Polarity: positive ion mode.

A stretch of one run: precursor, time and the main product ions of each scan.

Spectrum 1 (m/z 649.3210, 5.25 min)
# abundant [> 50 %]
646.4108	647.3677	649.3177
# less abundant [15–50 %]
177.1124	199.1343	227.1296	611.2839	646.3672
# low abundance [≤ 15 %]
89.0643	166.1411	201.1080	215.1216	277.1547	323.2494	349.1963	564.3171	597.3552	629.4326

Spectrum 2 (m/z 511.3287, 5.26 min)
# abundant [> 50 %]
511.3238
# less abundant [15–50 %]
509.3095
# low abundance [≤ 15 %]
89.0605	99.0438	109.0994	135.0823	137.0975	145.0527	161.1340	181.0371	199.1272	307.1726	312.1875	352.1727	441.3894	469.7068	495.3257	508.3085

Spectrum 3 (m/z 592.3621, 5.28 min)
# abundant [> 50 %]
592.3598
# less abundant [15–50 %]
89.0588	589.3377	590.3531	590.4075
# low abundance [≤ 15 %]
99.0820	151.0743	151.1086	169.1249	275.1269	335.2214	365.1487	429.2273	492.2977	559.3109	571.3442	583.3142	589.8647

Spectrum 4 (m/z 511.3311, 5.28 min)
# abundant [> 50 %]
511.3245
# low abundance [≤ 15 %]
101.0573	109.0999	125.0953	140.1451	177.1204	199.1338	203.1808	215.0926	217.0767	235.1363	238.0911	254.1685	271.1882	353.1609	437.2243	492.2822	509.3116

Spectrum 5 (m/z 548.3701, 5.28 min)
# abundant [> 50 %]
489.3260	545.3434
# less abundant [15–50 %]
195.1027	215.1230	223.0888	239.1645	252.1538	283.0725	291.1632	321.2472	357.1751	511.3520	521.8142	529.3507	544.9900	546.2932	546.3292	546.7904

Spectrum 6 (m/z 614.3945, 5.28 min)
# abundant [> 50 %]
133.0851	259.1638	611.3497	612.3031	612.3596	612.8472
# less abundant [15–50 %]
97.1028	151.1174	189.1174	227.1312	294.2125	325.2732	411.2467	415.2393	537.2905	545.3400	605.8466	611.8522

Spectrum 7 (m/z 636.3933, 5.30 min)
# abundant [> 50 %]
633.3611	633.8690	636.3881
# less abundant [15–50 %]
101.0542	125.0946	133.0871	135.1178	173.1159	189.1164	221.1164	259.2053	325.2734	455.3661	615.3782	633.4153	634.3753	634.4748	634.8677

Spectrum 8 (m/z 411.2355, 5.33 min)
# abundant [> 50 %]
411.2336
# low abundance [≤ 15 %]
99.0449	107.0846	131.0859	133.0690	161.1011	163.1606	193.1259	195.0150	201.0243	223.1164	268.1153	297.1052	357.2245	371.1446	371.2021	409.3063	409.3423

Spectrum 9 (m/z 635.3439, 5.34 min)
# abundant [> 50 %]
633.3638	635.3459
# less abundant [15–50 %]
89.0610	632.3542
# low abundance [≤ 15 %]
133.0851	166.1258	199.1386	233.1399	249.1124	250.1155	319.2249	325.2750	449.2148	599.3406	599.8128	632.4835	632.8540	633.4661

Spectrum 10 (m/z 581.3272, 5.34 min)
# abundant [> 50 %]
581.3307
# less abundant [15–50 %]
579.3488
# low abundance [≤ 15 %]
89.0598	133.0871	153.1259	199.1280	215.1211	293.2217	294.0947	325.2736	379.1952	393.2241	405.2205	421.2279	470.8848	548.8382	577.8432	579.3859

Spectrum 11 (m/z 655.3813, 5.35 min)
# abundant [> 50 %]
652.3467	653.3629	655.3737
# less abundant [15–50 %]
89.0607	171.1015	199.1300	215.1318	227.1279	259.1478	265.1497	325.2744	328.3157	372.3269	641.4158	645.3039	652.4466	652.8769	653.8680

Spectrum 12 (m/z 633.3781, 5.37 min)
# abundant [> 50 %]
630.3452	631.3714
# less abundant [15–50 %]
87.0386	89.0602	189.1123	215.1264	227.1266	228.1332	249.1117	294.2146	295.2254	325.2691	459.2808	547.2456	562.3335	613.3823	630.3938	631.3112

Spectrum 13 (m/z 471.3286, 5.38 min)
# abundant [> 50 %]
471.3322
# less abundant [15–50 %]
469.3127
# low abundance [≤ 15 %]
81.0678	89.0603	99.0436	115.1125	159.1191	261.2393	312.2393	317.2137	319.2162	387.1548	405.1647	410.1720	414.9611	426.3574	453.3414	459.7395

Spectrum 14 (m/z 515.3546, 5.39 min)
# abundant [> 50 %]
515.3564
# less abundant [15–50 %]
513.3460
# low abundance [≤ 15 %]
95.0896	122.1074	135.1176	153.1290	183.1389	227.1525	232.0498	275.1286	301.1284	301.1789	328.8726	372.2173	479.3360	480.2563	512.3189	512.8248

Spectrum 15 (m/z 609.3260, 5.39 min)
# abundant [> 50 %]
609.3289
# less abundant [15–50 %]
607.3387
# low abundance [≤ 15 %]
89.0601	133.0878	147.1196	157.1052	203.0598	249.1440	261.0900	261.2177	267.1474	337.2415	339.1966	421.2249	437.2094	447.2015	592.3440	606.3368

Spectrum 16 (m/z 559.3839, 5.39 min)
# abundant [> 50 %]
559.3833
# low abundance [≤ 15 %]
167.1065	177.1168	189.1143	199.1303	215.1307	227.1205	233.1133	242.1907	251.0810	325.2783	349.1998	469.2520	551.3481	556.3546	557.2695	557.3164	557.3651

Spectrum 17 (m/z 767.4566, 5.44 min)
# abundant [> 50 %]
767.4585
# less abundant [15–50 %]
353.2257	763.4431	764.4720	765.4138	765.4736	765.9382
# low abundance [≤ 15 %]
89.0608	125.0981	133.0832	153.0931	181.1234	197.1129	199.1290	208.1422	215.1336	437.2169	764.9293

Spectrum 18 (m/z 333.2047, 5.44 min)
# abundant [> 50 %]
333.2079
# less abundant [15–50 %]
331.1925	331.3388
# low abundance [≤ 15 %]
95.0912	120.0488	125.0957	155.1129	167.0903	187.0430	206.0449	214.0876	279.2165	282.0360	299.2594	306.1511	315.2007	320.0490	322.2668

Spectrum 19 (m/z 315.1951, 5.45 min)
# abundant [> 50 %]
187.1077	315.1974
# less abundant [15–50 %]
188.1083	214.1329
# low abundance [≤ 15 %]
101.0626	141.1268	173.0922	199.1116	209.1363	211.1085	213.1300	221.1840	227.1435	268.0938	269.1839	281.2562	292.1616	299.2743

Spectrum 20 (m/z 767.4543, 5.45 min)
# abundant [> 50 %]
767.4565
# less abundant [15–50 %]
765.4433
# low abundance [≤ 15 %]
125.0951	133.0836	161.0975	199.1300	215.1237	335.1657	353.2155	437.2284	567.3112	579.3514	580.3546	763.4362	763.9238	764.4170	764.5560	764.9441

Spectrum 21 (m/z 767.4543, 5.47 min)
# abundant [> 50 %]
767.4545
# less abundant [15–50 %]
763.4625	763.9266	764.4532	764.9498	765.4247
# low abundance [≤ 15 %]
89.0595	215.1244	227.1236	367.1967	417.2383	437.2101	503.3050	527.2257	565.3011	579.3472	685.4243	763.4341

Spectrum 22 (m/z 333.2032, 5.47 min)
# abundant [> 50 %]
333.2066
# less abundant [15–50 %]
315.1938
# low abundance [≤ 15 %]
95.0885	107.0882	129.0722	133.0978	150.0425	191.0687	207.0142	217.0943	263.0876	282.1719	304.8919	313.2156	320.1820	331.1860	331.2200	331.3338

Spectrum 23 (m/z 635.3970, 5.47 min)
# abundant [> 50 %]
635.3882
# less abundant [15–50 %]
632.3488	632.4709	632.8518	633.3158	633.3810	633.8556
# low abundance [≤ 15 %]
89.0597	133.0836	199.1228	199.1708	215.1242	275.1306	337.1597	339.2489	407.2471	464.2579	566.3465

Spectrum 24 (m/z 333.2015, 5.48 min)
# abundant [> 50 %]
333.2044
# low abundance [≤ 15 %]
95.0869	98.0603	107.0513	109.0377	118.0379	123.1136	125.0927	137.1353	139.1409	149.0604	187.1095	189.1605	263.1620	289.2248	291.1963	293.2097	315.1966

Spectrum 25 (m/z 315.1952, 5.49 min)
# abundant [> 50 %]
315.1979
# less abundant [15–50 %]
187.1126
# low abundance [≤ 15 %]
135.1235	147.1157	157.0665	159.0801	165.1347	167.1129	188.1155	197.1352	199.1120	199.1478	213.1306	227.1483	261.2222	279.2332	296.2302	297.2451

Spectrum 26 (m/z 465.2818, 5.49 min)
# abundant [> 50 %]
465.2849
# low abundance [≤ 15 %]
151.0975	215.1343	219.0270	280.1210	281.1063	307.2961	317.1825	361.1523	383.1794	397.7151	401.2099	413.3203	417.1251	429.2996	449.3170	463.2660	463.3116

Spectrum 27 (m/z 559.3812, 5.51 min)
# abundant [> 50 %]
559.3798
# less abundant [15–50 %]
557.3653
# low abundance [≤ 15 %]
89.0602	133.0903	151.1198	193.1193	261.2203	277.2189	357.2176	359.2220	393.2197	423.2163	542.3297	544.3430	556.2988	556.3555	557.4324	557.8072

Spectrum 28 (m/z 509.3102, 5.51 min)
# abundant [> 50 %]
509.3086
# low abundance [≤ 15 %]
89.0603	107.0850	109.1049	121.1003	133.0848	145.0877	184.0777	199.1310	225.1081	321.2354	323.2531	325.2768	475.3787	489.3183	493.3573	507.2801	507.3607

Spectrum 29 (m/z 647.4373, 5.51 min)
# abundant [> 50 %]
647.4323
# less abundant [15–50 %]
645.4083
# low abundance [≤ 15 %]
199.1376	215.1353	259.1685	301.1777	319.2274	321.2502	335.2212	337.2349	363.2478	473.2366	643.8713	644.0093	644.3752	644.4272	644.8829	645.8820

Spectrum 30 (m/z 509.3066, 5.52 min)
# abundant [> 50 %]
509.3077
# low abundance [≤ 15 %]
89.0605	129.0685	133.0977	135.1169	149.1313	178.1180	199.1467	325.2769	326.2774	335.2247	344.2719	371.1955	383.2391	491.3026	493.3097	507.2787	507.3362

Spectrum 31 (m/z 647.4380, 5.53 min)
# abundant [> 50 %]
647.4307
# less abundant [15–50 %]
645.4144
# low abundance [≤ 15 %]
99.0816	151.1104	199.1342	215.1227	259.1693	261.2260	305.2489	351.1302	354.2780	478.3376	596.2534	629.3644	638.3738	644.3941	644.8823	645.8564

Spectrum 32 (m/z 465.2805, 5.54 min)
# abundant [> 50 %]
465.2805
# low abundance [≤ 15 %]
109.1043	133.1024	185.1272	233.1578	275.1906	283.1759	291.1814	304.0695	320.2362	341.2699	353.3195	384.7517	403.2583	445.3078	462.3033	463.2493	463.2789

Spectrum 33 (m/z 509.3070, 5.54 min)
# abundant [> 50 %]
509.3081
# less abundant [15–50 %]
507.2992
# low abundance [≤ 15 %]
111.0817	149.1339	153.1253	165.1251	187.1313	206.0940	223.1669	227.0640	249.1769	253.0541	325.2742	437.2028	490.1859	503.9319	506.2985	506.3473

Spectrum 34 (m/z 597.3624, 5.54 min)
# abundant [> 50 %]
597.3627
# less abundant [15–50 %]
595.3394
# low abundance [≤ 15 %]
89.0605	113.0580	133.0846	151.1126	177.1117	177.1699	191.1327	261.2208	325.2748	374.1592	387.1640	511.2204	581.4249	594.3620	594.3972	595.8526

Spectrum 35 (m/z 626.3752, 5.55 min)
# abundant [> 50 %]
623.0309
# less abundant [15–50 %]
624.0331
# low abundance [≤ 15 %]
212.9150	245.9324	247.9333	285.9448	287.9493	291.9380	309.9552	331.9550	456.9901	541.0055	559.0201	622.0229	623.3432	624.3428	624.8565	626.3711

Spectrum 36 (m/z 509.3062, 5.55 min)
# abundant [> 50 %]
509.3078
# low abundance [≤ 15 %]
81.0667	123.1130	145.1021	159.1184	171.1037	183.0657	187.1516	261.1873	278.1576	297.1260	303.1507	333.1157	483.0255	506.3178	506.4401	507.2929	507.3310

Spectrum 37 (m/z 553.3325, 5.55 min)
# abundant [> 50 %]
553.3342
# low abundance [≤ 15 %]
89.0607	93.0700	97.1016	101.0687	133.0842	177.1138	211.1729	261.2229	262.2251	305.2485	409.1733	416.2788	536.3333	550.3771	551.3113	551.3508	551.3691

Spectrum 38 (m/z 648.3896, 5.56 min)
# abundant [> 50 %]
645.4226	648.3889
# less abundant [15–50 %]
646.3516	646.4158
# low abundance [≤ 15 %]
199.1326	215.1268	261.2210	305.2499	307.2629	347.2271	624.9532	630.4289	631.4278	632.3206	633.3942	645.3143	645.9034	646.8864

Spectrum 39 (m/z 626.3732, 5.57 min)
# abundant [> 50 %]
623.0312
# less abundant [15–50 %]
624.0339	626.3719
# low abundance [≤ 15 %]
229.9182	245.9360	246.9174	269.9348	287.9489	352.9614	394.9719	415.9815	456.9845	541.0076	559.0177	622.0265	623.3644	624.3405	624.8577

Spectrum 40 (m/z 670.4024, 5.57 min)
# abundant [> 50 %]
670.3972
# less abundant [15–50 %]
667.3873	668.3627	668.8713
# low abundance [≤ 15 %]
133.0831	199.1362	203.1057	261.2196	305.2372	321.2333	533.2349	574.8630	591.3464	651.4564	660.4391	666.8561	667.3115	667.8751

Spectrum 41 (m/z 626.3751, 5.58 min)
# abundant [> 50 %]
623.0321
# less abundant [15–50 %]
624.0316	626.3719
# low abundance [≤ 15 %]
161.0666	245.9372	287.9510	309.9576	415.9706	477.9879	478.9956	479.9892	540.0042	541.0060	607.3784	622.0283	623.3531	624.3544	624.8564

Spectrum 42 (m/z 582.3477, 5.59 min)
# abundant [> 50 %]
579.3425	582.3491
# less abundant [15–50 %]
133.0869	305.2440	579.3030	580.3483
# low abundance [≤ 15 %]
89.0576	99.0792	125.0964	177.1117	227.1279	261.2182	277.0982	363.2252	447.2260	522.9930	562.3563	579.8317

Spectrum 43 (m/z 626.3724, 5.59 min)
# abundant [> 50 %]
623.0329
# less abundant [15–50 %]
624.0297	626.3754
# low abundance [≤ 15 %]
215.1265	243.9434	245.9313	246.9185	247.9317	331.9618	332.9660	351.9529	393.9688	476.9938	541.0093	542.0170	622.0335	623.3600	624.3737

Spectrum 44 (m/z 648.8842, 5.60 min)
# abundant [> 50 %]
645.4208	646.4109	648.8922
# less abundant [15–50 %]
83.0885	123.0390	177.1132	215.1235	305.2523	331.1844	363.2501	484.2407	525.2833	569.3226	628.8956	645.3795	645.9053	646.3623	647.3458

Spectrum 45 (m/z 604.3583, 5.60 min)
# abundant [> 50 %]
601.3897	604.3594
# less abundant [15–50 %]
133.0851	177.1098	602.3608
# low abundance [≤ 15 %]
89.0571	169.1220	296.1709	305.2460	327.1552	331.1887	333.1816	333.2117	335.2230	405.2021	425.3457	583.3266	601.8539

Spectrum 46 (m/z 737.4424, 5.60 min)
# abundant [> 50 %]
734.4174	735.4041	735.4745	737.4490
# less abundant [15–50 %]
89.0575	133.0852	171.1105	175.1295	215.1311	227.1227	241.1501	305.2384	321.2402	425.2886	733.5060	734.4748	734.9201	735.9369

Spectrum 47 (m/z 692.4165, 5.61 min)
# abundant [> 50 %]
689.4230	692.4135
# less abundant [15–50 %]
89.0579	97.1021	201.1203	215.1278	581.3291	690.3961	690.9015
# low abundance [≤ 15 %]
133.0918	189.0485	283.1664	321.1193	401.2371	673.4308	675.4008	689.3241	689.9087

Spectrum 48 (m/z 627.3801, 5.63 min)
# abundant [> 50 %]
624.0307	627.3870
# less abundant [15–50 %]
307.2615	624.3755	624.8768	625.3578	625.8683
# low abundance [≤ 15 %]
89.0622	97.0979	193.1211	215.1320	305.2525	477.9953	609.3409	623.0128	623.8619	625.0089	625.0554

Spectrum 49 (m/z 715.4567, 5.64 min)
# abundant [> 50 %]
227.2023	713.4182
# less abundant [15–50 %]
159.1020	169.1208	171.1005	215.1301	227.1274	275.1964	369.2230	387.2418	403.2062	413.2920	577.3111	700.3828	711.9220	712.3946	712.9363	713.9207

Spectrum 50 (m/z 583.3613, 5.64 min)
# abundant [> 50 %]
581.3554	583.3552
# low abundance [≤ 15 %]
133.0839	135.1134	145.1012	155.1010	231.1817	307.2671	308.2652	322.2449	481.2674	563.3472	565.3156	571.3451	580.3216	580.6743	580.8535	581.8185

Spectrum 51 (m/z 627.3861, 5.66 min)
# abundant [> 50 %]
624.0336	627.3812
# less abundant [15–50 %]
307.2655	625.3666	625.8686
# low abundance [≤ 15 %]
89.0583	105.0763	133.0908	199.1302	227.2070	297.2457	542.0034	559.9927	607.3912	611.3511	624.3762	624.8639	625.0383

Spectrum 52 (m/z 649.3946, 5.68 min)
# abundant [> 50 %]
649.3945
# less abundant [15–50 %]
307.2627	647.3759	647.4335	647.8846
# low abundance [≤ 15 %]
89.0608	125.0962	143.1046	199.1301	215.1289	308.2655	373.2443	423.2633	437.2408	629.3909	646.3793	646.4268	646.8971

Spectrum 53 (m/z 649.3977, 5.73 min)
# abundant [> 50 %]
649.3967
# less abundant [15–50 %]
307.2619	646.3839	647.3836	647.8783
# low abundance [≤ 15 %]
89.0611	133.0982	151.1099	175.1475	199.1391	227.2003	263.2325	322.2522	537.3044	629.4001	629.8987	646.3358	646.8908

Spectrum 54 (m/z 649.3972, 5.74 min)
# abundant [> 50 %]
647.3840	649.3963
# less abundant [15–50 %]
133.0863	177.1110	307.2656	646.3784	646.8911	647.4254	647.8865
# low abundance [≤ 15 %]
207.0506	221.1374	227.2049	308.2721	321.2462	449.2327	530.3157	615.3672	629.3345

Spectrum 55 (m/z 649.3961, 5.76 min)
# abundant [> 50 %]
649.3956
# less abundant [15–50 %]
307.2646	646.3867	647.3671
# low abundance [≤ 15 %]
133.0830	135.1178	161.1249	215.1329	223.1143	263.2408	277.2157	308.2653	319.2278	423.2421	481.2622	629.8978	646.8862	647.8710

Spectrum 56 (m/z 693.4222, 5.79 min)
# abundant [> 50 %]
693.4220
# less abundant [15–50 %]
690.4429	690.9160	691.3967
# low abundance [≤ 15 %]
133.0873	153.1262	222.1367	255.1614	285.0259	307.2621	308.2708	391.2976	480.2609	669.3621	673.4242	690.3538	691.4494	691.9063

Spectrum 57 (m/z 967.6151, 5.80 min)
# abundant [> 50 %]
967.6151
# low abundance [≤ 15 %]
89.0615	177.1295	201.1316	215.1297	308.2666	467.2077	544.7905	545.3600	669.3773	732.9816	755.4155	869.6107	963.5831	963.6802	964.5338	965.5909	966.0645

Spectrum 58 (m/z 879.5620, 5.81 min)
# abundant [> 50 %]
879.5636
# less abundant [15–50 %]
877.5428
# low abundance [≤ 15 %]
133.0854	153.0984	178.1137	184.0744	310.2148	342.2718	650.3249	781.5254	782.5266	852.5078	864.5449	875.4901	875.9949	876.5388	876.7796	877.4028

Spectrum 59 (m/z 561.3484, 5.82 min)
# abundant [> 50 %]
561.3419
# less abundant [15–50 %]
307.2655	559.3234	559.3888
# low abundance [≤ 15 %]
91.0765	133.0954	177.1109	189.0482	245.2303	293.1774	308.2622	345.2083	387.2230	414.2476	549.8256	558.3405	558.8444	559.8211

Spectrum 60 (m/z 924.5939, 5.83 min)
# abundant [> 50 %]
924.5979
# less abundant [15–50 %]
133.0866	921.5687	922.0091
# low abundance [≤ 15 %]
137.1335	227.0734	307.2654	308.2678	496.1772	615.3593	909.4957	920.5152	920.5566	921.4380	921.4944	922.0770	922.5589	923.0065
